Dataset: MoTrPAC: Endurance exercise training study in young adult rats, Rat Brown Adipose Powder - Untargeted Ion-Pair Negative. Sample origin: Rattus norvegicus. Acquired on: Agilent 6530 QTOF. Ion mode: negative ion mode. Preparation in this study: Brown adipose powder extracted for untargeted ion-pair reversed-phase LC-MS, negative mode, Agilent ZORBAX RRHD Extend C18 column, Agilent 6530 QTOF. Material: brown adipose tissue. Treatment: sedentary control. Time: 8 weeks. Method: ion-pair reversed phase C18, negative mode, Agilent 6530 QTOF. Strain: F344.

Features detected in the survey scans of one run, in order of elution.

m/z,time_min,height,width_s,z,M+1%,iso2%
1052.652,15.15,4.5e3,4,1,63,-
1152.163,15.15,3.3e3,6,1,43,-
1137.629,15.15,2.6e3,4,-,-,-
806.502,15.15,2.1e3,5,-,-,-
1067.185,15.16,6.0e3,6,1,39,-
367.232,15.16,4.3e3,14,1,30,-
607.262,15.16,4.0e3,5,-,-,-
390.312,15.16,2.6e3,51,-,-,-
629.245,15.16,2.3e3,5,-,-,-
457.400,15.16,2.2e3,7,-,-,-
401.899,15.18,7.4e3,13,-,-,-
679.110,15.18,6.5e3,10,1,27,-
741.809,15.18,6.3e3,12,-,-,-
656.364,15.18,4.0e3,5,-,-,-
473.231,15.18,3.9e3,5,1,28,-
996.742,15.18,3.8e3,10,-,-,-
593.367,15.18,2.9e3,5,-,-,-
764.226,15.18,2.8e3,4,-,-,-
849.201,15.18,2.3e3,4,-,-,-
574.333,15.18,2.1e3,6,-,-,-
571.854,15.20,8.5e3,12,-,-,-
594.267,15.20,7.9e3,5,-,-,-
509.155,15.20,7.7e3,11,1,32,18
486.876,15.20,7.3e3,13,-,-,-
594.133,15.20,5.9e3,12,-,-,-
826.786,15.20,5.7e3,10,-,-,-
572.305,15.20,5.0e3,10,1,44,-
849.065,15.20,4.8e3,10,-,-,-
911.764,15.20,4.6e3,9,-,-,-
764.087,15.20,4.6e3,10,1,31,-
297.244,15.20,4.6e3,5,-,-,-
316.921,15.20,4.4e3,13,-,-,-
679.249,15.20,4.0e3,4,-,-,-
1081.718,15.20,3.0e3,9,-,-,-
1104.000,15.20,2.7e3,10,-,-,-
1019.020,15.20,2.4e3,8,-,-,-
1166.697,15.20,2.2e3,10,-,-,-
438.268,15.21,7.8e3,4,1,27,-
730.312,15.21,2.1e3,4,-,-,-
425.258,15.23,8.6e3,5,1,24,-
604.363,15.23,8.4e3,6,-,-,-
801.234,15.23,8.3e3,5,1,29,-
716.256,15.23,8.1e3,6,1,31,-
656.831,15.23,6.8e3,13,-,-,-
549.321,15.23,6.7e3,6,1,36,-
502.294,15.23,6.2e3,5,1,34,-
886.211,15.23,5.9e3,4,1,25,-
461.323,15.23,4.9e3,5,1,25,-
458.349,15.23,4.8e3,6,1,39,-
971.189,15.23,4.7e3,5,1,24,-
692.315,15.23,3.9e3,5,1,35,-
1056.166,15.23,3.9e3,4,1,28,-
719.275,15.23,3.4e3,4,-,-,-
205.083,15.23,3.2e3,5,-,-,-
543.326,15.23,2.7e3,7,-,-,-
804.253,15.23,2.7e3,4,-,-,-
461.364,15.23,2.4e3,5,-,-,-
1141.144,15.23,2.4e3,5,-,-,-
570.325,15.23,2.3e3,14,-,-,-
464.341,15.23,2.2e3,4,-,-,-
889.230,15.23,2.1e3,4,-,-,-
563.272,15.25,1.1e4,5,1,26,-
753.292,15.25,7.8e3,4,1,34,-
687.384,15.25,7.6e3,5,1,44,-
838.269,15.25,6.7e3,4,1,34,-
648.250,15.25,6.5e3,4,-,-,-
231.944,15.25,4.2e3,12,-,-,-
733.227,15.25,4.1e3,5,-,-,-
923.247,15.25,4.0e3,4,-,-,-
1008.221,15.25,2.8e3,4,-,-,-
386.195,15.25,2.8e3,4,-,-,-
862.269,15.25,2.5e3,4,-,-,-
568.323,15.25,2.2e3,20,-,-,-
903.182,15.25,2.2e3,4,-,-,-
161.093,15.25,2.1e3,7,-,-,-
662.367,15.25,2.1e3,5,-,-,-
585.306,15.26,8.0e3,7,-,-,-
924.372,15.26,7.4e3,5,1,52,22
469.284,15.26,5.7e3,6,-,-,-
481.330,15.26,5.2e3,7,-,-,-
460.284,15.26,4.1e3,4,-,-,-
792.189,15.26,3.7e3,4,-,-,-
684.408,15.26,2.7e3,5,-,-,-
526.460,15.26,2.4e3,6,1,30,-
622.234,15.28,7.6e3,5,1,23,-
1078.668,15.28,7.0e3,5,-,-,-
528.310,15.28,7.0e3,4,-,-,-
707.210,15.28,6.2e3,4,-,-,-
973.626,15.28,5.6e3,4,-,-,-
1019.649,15.28,5.0e3,5,1,58,-
513.311,15.28,3.7e3,5,1,29,-
877.167,15.28,2.1e3,4,-,-,-
1032.588,15.30,8.6e3,5,1,56,20
534.282,15.30,7.1e3,5,-,-,-
362.196,15.30,4.6e3,5,-,-,-
359.220,15.30,4.1e3,5,-,-,-
1117.564,15.30,3.9e3,5,1,59,-
528.474,15.30,3.8e3,15,1,45,-
515.275,15.30,2.8e3,5,-,-,-
540.332,15.31,7.0e3,5,1,29,-
1134.657,15.31,4.2e3,5,1,72,-
283.264,15.31,3.8e3,43,-,-,-
382.296,15.31,3.2e3,5,-,-,-
530.304,15.31,2.8e3,5,-,-,-
792.484,15.31,2.6e3,8,1,39,-
718.353,15.31,2.5e3,6,1,40,-
385.271,15.31,2.5e3,4,-,-,-
309.205,15.33,1.0e4,5,-,-,-
820.516,15.33,4.6e3,8,1,50,-
807.506,15.33,3.5e3,7,1,48,-
904.569,15.33,3.3e3,5,1,68,-
721.327,15.33,3.3e3,7,1,45,-
724.302,15.33,3.0e3,8,-,-,-
394.181,15.33,2.5e3,3,-,-,-
1131.680,15.33,2.3e3,4,1,68,-
455.411,15.33,2.3e3,4,-,-,-
950.387,15.34,7.5e3,5,1,40,-
1045.667,15.34,6.6e3,5,1,47,-
806.503,15.34,4.2e3,8,-,-,-
1067.648,15.34,2.4e3,5,-,-,-
502.375,15.34,2.2e3,6,1,53,-
982.209,15.36,9.3e3,10,1,41,13
351.222,15.36,8.1e3,4,-,-,-
572.317,15.36,7.9e3,5,1,34,-
1067.186,15.36,6.9e3,11,1,37,12
1152.164,15.36,4.5e3,11,1,36,-
568.344,15.36,4.0e3,5,1,57,-
484.364,15.36,3.3e3,6,1,35,-
608.356,15.36,2.9e3,7,-,-,-
487.341,15.36,2.5e3,6,-,-,-
494.214,15.36,2.5e3,6,-,-,-
471.267,15.36,2.2e3,19,-,-,-
704.300,15.36,2.2e3,4,-,-,-
1152.625,15.36,2.1e3,5,1,59,-
1004.336,15.38,7.8e3,8,1,43,15
684.298,15.38,5.9e3,5,-,-,-
413.292,15.38,4.2e3,5,-,-,-
1094.650,15.38,3.1e3,4,-,-,-
769.276,15.38,2.5e3,5,-,-,-
742.271,15.38,2.4e3,5,-,-,-
1058.603,15.39,8.9e3,5,1,62,17
1143.581,15.39,5.4e3,5,1,58,-
903.182,15.41,6.8e3,7,1,28,-
1084.620,15.41,6.7e3,5,1,70,24
541.292,15.41,4.7e3,4,1,41,-
979.577,15.41,4.5e3,4,1,59,-
381.247,15.41,3.9e3,15,-,-,-
1073.136,15.41,3.7e3,7,1,32,-
1064.555,15.41,3.4e3,5,1,60,-
363.222,15.41,3.2e3,4,-,-,-
1149.531,15.41,3.1e3,4,-,-,-
1158.113,15.41,2.8e3,6,-,-,-
609.356,15.41,2.4e3,7,-,-,-
645.281,15.41,2.2e3,5,-,-,-
1078.669,15.43,9.3e3,7,1,68,18
1030.352,15.43,7.8e3,8,1,60,22
1104.685,15.43,6.8e3,5,1,63,20
665.339,15.43,5.9e3,6,1,40,-
662.365,15.43,5.4e3,6,1,39,-
988.160,15.43,4.9e3,7,1,36,-
1163.646,15.43,4.5e3,6,1,56,22
1169.598,15.43,4.5e3,4,1,59,30
613.288,15.43,3.7e3,5,1,40,-
1189.662,15.43,3.6e3,5,1,61,-
506.326,15.43,2.2e3,4,-,-,-
1093.201,15.44,5.9e3,6,1,31,-
729.387,15.44,5.2e3,5,1,41,-
435.252,15.44,4.0e3,7,-,-,-
774.564,15.44,3.5e3,4,1,40,-
498.248,15.44,3.3e3,6,-,-,-
395.248,15.46,8.0e3,5,-,-,-
1008.224,15.46,8.0e3,5,1,28,-
335.221,15.46,7.7e3,6,1,24,-
338.195,15.46,6.9e3,6,-,-,-
1178.179,15.46,3.9e3,6,1,42,-
457.399,15.46,2.5e3,6,-,-,-
1052.335,15.46,2.4e3,9,1,53,33
741.809,15.48,6.6e3,5,-,-,-
826.786,15.48,5.3e3,5,-,-,-
911.762,15.48,4.3e3,5,-,-,-
821.434,15.48,3.8e3,6,1,57,-
848.579,15.48,3.8e3,4,1,54,-
996.742,15.48,3.6e3,5,-,-,-
633.353,15.48,3.3e3,7,1,48,-
509.147,15.48,2.9e3,5,-,-,-
1081.714,15.48,2.5e3,6,-,-,-
1166.693,15.48,2.1e3,4,-,-,-
511.304,15.49,5.2e3,5,1,40,-
655.471,15.49,3.6e3,4,-,-,-
1120.666,15.51,3.9e3,6,1,74,25
1110.188,15.51,3.6e3,8,1,50,-
1179.628,15.51,3.2e3,6,1,82,-
439.275,15.53,6.7e3,5,1,29,-
1094.651,15.53,6.5e3,6,1,45,20
571.337,15.53,5.4e3,8,-,-,-
911.494,15.53,2.2e3,5,-,-,-
241.217,15.54,9.7e3,5,-,-,-
1058.591,15.54,5.4e3,5,-,-,-
766.303,15.54,4.3e3,6,1,42,-
763.326,15.54,3.5e3,5,1,44,-
